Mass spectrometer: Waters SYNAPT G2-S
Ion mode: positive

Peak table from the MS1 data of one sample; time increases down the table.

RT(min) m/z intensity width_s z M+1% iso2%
7.71 263.128 2.1e3 42 - - -
7.71 579.265 2.1e3 33 - - -
7.71 463.302 1.7e3 59 - - -
7.71 466.295 1.7e3 34 - - -
7.77 245.078 5.6e3 12 - - -
7.85 437.302 1.8e4 17 1 28 -
7.85 455.313 1.4e4 17 1 37 -
7.85 389.191 1.2e4 17 - - -
7.85 465.319 7.2e3 33 - - -
7.85 413.303 4.0e3 17 - - -
7.85 447.308 4.0e3 38 - - -
7.85 595.281 3.5e3 41 - - -
7.85 429.297 2.0e3 26 - - -
7.85 275.161 1.9e3 29 - - -
7.85 431.312 1.8e3 29 - - -
7.85 303.194 1.6e3 55 - - -
7.91 445.292 4.8e4 12 1 26 -
7.91 269.225 2.6e4 13 - - -
7.91 483.308 1.2e4 13 - - -
7.91 359.218 7.2e3 12 - - -
7.91 341.207 4.8e3 17 - - -
7.91 319.225 2.0e3 22 - - -
7.91 189.163 1.6e3 88 - - -
8.00 115.964 5.9e3 109 - - -
8.00 441.334 2.8e3 55 - - -
8.00 117.959 2.4e3 151 - - -
8.00 478.296 2.0e3 17 - - -
8.06 437.191 4.4e5 12 - - -
8.06 415.209 8.6e4 21 - - -
8.06 119.086 3.8e4 17 - - -
8.06 139.988 1.3e4 134 - - -
8.06 459.341 5.1e3 26 - - -
8.06 133.064 4.0e3 29 - - -
8.06 423.324 3.2e3 29 - - -
8.06 191.106 2.6e3 34 - - -
8.06 107.086 2.2e3 34 - - -
8.14 277.141 3.2e3 29 - - -
8.14 592.261 2.1e3 54 1 38 -
8.20 500.275 7.0e5 17 - - -
8.20 359.257 4.6e5 12 - - -
8.20 565.307 6.1e4 21 - - -
8.20 345.166 1.4e4 21 - - -
8.20 267.210 7.3e3 12 - - -
8.20 343.223 6.6e3 17 - - -
8.20 201.164 5.7e3 17 - - -
8.20 315.192 3.9e3 21 - - -
8.20 526.312 3.2e3 51 - - -
8.20 279.121 3.1e3 12 - - -
8.20 185.132 2.8e3 30 - - -
8.20 249.183 2.3e3 21 - - -
8.20 117.070 2.1e3 51 - - -
8.20 197.132 2.1e3 21 - - -
8.20 357.202 2.0e3 67 - - -
8.26 540.303 4.1e4 24 - - -
8.26 285.221 9.3e3 16 - - -
8.26 570.279 8.7e3 55 1 39 8
8.26 321.241 5.7e3 16 - - -
8.26 337.234 4.5e3 16 - - -
8.26 492.305 2.5e3 16 - - -
8.26 603.289 2.3e3 84 - - -
8.26 785.568 2.2e3 30 - - -
8.26 211.148 1.8e3 26 - - -
8.34 516.303 2.2e4 17 - - -
8.34 643.281 9.8e3 50 1 35 -
8.34 100.957 7.1e3 139 - - -
8.34 317.210 4.9e3 25 - - -
8.34 621.298 4.2e3 68 1 34 -
8.34 401.192 3.4e3 16 - - -
8.34 546.279 3.3e3 92 - - -
8.34 457.328 3.1e3 12 - - -
8.34 581.305 2.7e3 59 - - -
8.34 307.187 2.3e3 12 - - -
8.34 259.166 2.3e3 16 - - -
8.34 187.148 2.0e3 30 - - -
8.40 359.239 5.7e4 21 - - -
8.40 645.295 3.0e3 76 - - -
8.40 623.312 2.7e3 85 - - -
8.40 457.231 2.3e3 26 - - -
8.40 522.284 2.1e3 90 - - -
8.49 385.272 9.2e5 17 1 23 -
8.49 184.073 5.2e5 14 1 5 -
8.49 361.272 4.6e5 14 1 22 -
8.49 337.272 1.2e5 14 - - -
8.49 524.272 5.0e4 14 1 31 -
8.49 125.000 1.4e4 17 - - -
8.49 269.225 9.4e3 17 - - -
8.49 203.179 7.6e3 17 - - -
8.49 369.352 7.0e3 17 - - -
8.49 568.260 5.0e3 21 - - -
8.49 128.062 4.6e3 17 - - -
8.49 131.085 3.6e3 21 - - -
8.49 133.101 3.0e3 47 - - -
8.49 115.054 2.6e3 17 - - -
8.49 118.065 2.5e3 60 - - -
8.49 141.070 2.1e3 17 - - -
8.49 143.085 1.9e3 21 - - -
8.55 544.337 1.1e6 18 1 28 -
8.55 542.318 3.4e5 13 1 26 -
8.55 566.318 1.7e5 18 1 29 -
8.55 526.326 1.7e4 26 - - -
8.55 240.099 1.2e4 18 - - -
8.55 547.287 1.0e4 34 - - -
8.55 572.293 5.2e3 21 - - -
8.63 520.337 2.5e6 13 1 27 -
8.63 387.287 3.5e5 21 - - -
8.63 550.286 6.0e4 26 - - -
8.63 502.326 4.6e4 13 - - -
8.63 483.245 4.0e4 13 - - -
8.63 753.491 2.7e4 12 - - -
8.63 104.107 2.0e4 16 - - -
8.63 548.295 9.5e3 18 - - -
8.63 563.297 2.7e3 26 - - -
8.70 533.362 2.1e5 18 - - -
8.70 489.337 2.0e5 12 - - -
8.70 577.388 1.7e5 18 - - -
8.70 665.440 6.9e4 12 - - -
8.70 528.407 4.2e4 18 - - -
8.70 709.466 3.3e4 12 - - -
8.70 269.208 3.0e4 12 - - -
8.70 319.224 3.6e3 18 - - -
8.76 401.285 2.2e5 16 - - -
8.76 547.355 1.9e5 13 - - -
8.76 357.259 1.8e5 16 - - -
8.76 445.311 1.8e5 12 - - -
8.76 313.234 9.6e4 12 - - -
8.76 504.305 3.7e4 13 - - -
8.76 505.310 2.3e4 12 - - -
8.76 303.231 1.5e4 16 - - -
8.76 461.284 1.2e4 21 - - -
8.76 373.232 6.1e3 16 - - -
8.76 124.964 4.6e3 128 - - -
8.76 529.344 4.3e3 21 - - -
8.76 329.208 4.2e3 12 - - -
8.84 412.792 3.2e3 18 - - -
8.84 126.960 2.0e3 90 - - -
8.84 165.991 1.6e3 119 - - -
8.91 496.338 8.9e6 18 1 51 9
8.91 518.319 8.9e5 18 1 23 -
8.91 478.327 5.8e5 18 1 23 -
8.91 454.290 4.7e5 18 1 21 -
8.91 184.073 2.5e5 18 - - -
8.91 104.107 2.0e5 18 - - -
8.91 313.273 1.9e5 18 - - -
8.91 436.280 1.8e5 18 - - -
8.91 459.246 9.2e4 18 1 22 -
8.91 534.292 7.4e4 18 - - -
8.91 476.272 2.8e4 23 - - -
8.91 125.000 1.1e4 21 - - -
8.91 258.109 6.3e3 30 - - -
8.99 335.275 1.4e5 23 - - -
8.99 322.267 1.5e4 23 - - -
8.99 177.163 2.4e3 39 - - -
8.99 645.328 2.1e3 114 - - -
9.05 522.352 5.4e6 18 1 30 5
9.05 480.306 1.0e6 18 1 23 -
9.05 544.334 6.0e5 18 1 25 -
9.05 462.295 1.9e5 18 - - -
9.05 339.288 1.4e5 18 - - -
9.05 504.342 1.1e5 18 1 29 -
9.05 502.287 7.3e4 18 - - -
9.05 426.806 3.4e4 21 2 53 -
9.05 636.383 1.8e4 13 - - -
9.05 419.252 9.5e3 18 - - -
9.05 301.215 7.5e3 21 - - -
9.05 265.252 4.3e3 25 - - -
9.05 658.364 2.1e3 25 - - -
9.14 580.357 3.9e4 13 - - -
9.14 285.221 2.5e4 16 - - -
9.14 329.246 1.3e4 39 - - -
9.14 149.132 1.8e3 103 - - -
9.20 548.368 4.3e4 21 1 33 6
9.20 336.281 2.6e4 25 - - -
9.20 327.230 5.7e3 26 - - -
9.20 771.485 5.1e3 21 1 31 -
9.20 738.497 2.8e3 39 - - -
9.20 361.165 2.2e3 51 - - -
9.26 510.353 1.7e5 18 1 25 -
9.26 385.291 1.5e4 17 - - -
9.26 429.316 1.2e4 21 - - -
9.26 468.306 1.2e4 21 - - -
9.26 473.342 8.4e3 16 1 27 -
9.26 656.386 5.9e3 17 - - -
9.26 607.376 5.9e3 12 - - -
9.26 566.339 3.5e3 30 - - -
9.26 534.344 2.3e3 30 - - -
9.34 463.301 6.1e4 17 - - -
9.34 419.275 5.7e4 17 - - -
9.34 375.249 3.0e4 17 - - -
9.34 507.326 3.0e4 17 1 30 -
9.34 350.265 2.4e4 14 - - -
9.34 536.368 1.5e4 17 - - -
9.34 282.278 1.2e4 14 - - -
9.34 716.518 4.6e3 35 1 44 29
9.34 621.392 3.6e3 21 - - -
9.34 313.212 2.5e3 17 - - -
9.41 782.565 9.1e5 51 1 45 -
9.41 808.580 1.7e5 59 1 45 15
9.41 764.518 7.2e4 39 1 46 24
9.41 786.596 6.7e4 47 1 45 15
9.41 790.533 2.3e4 42 1 51 -
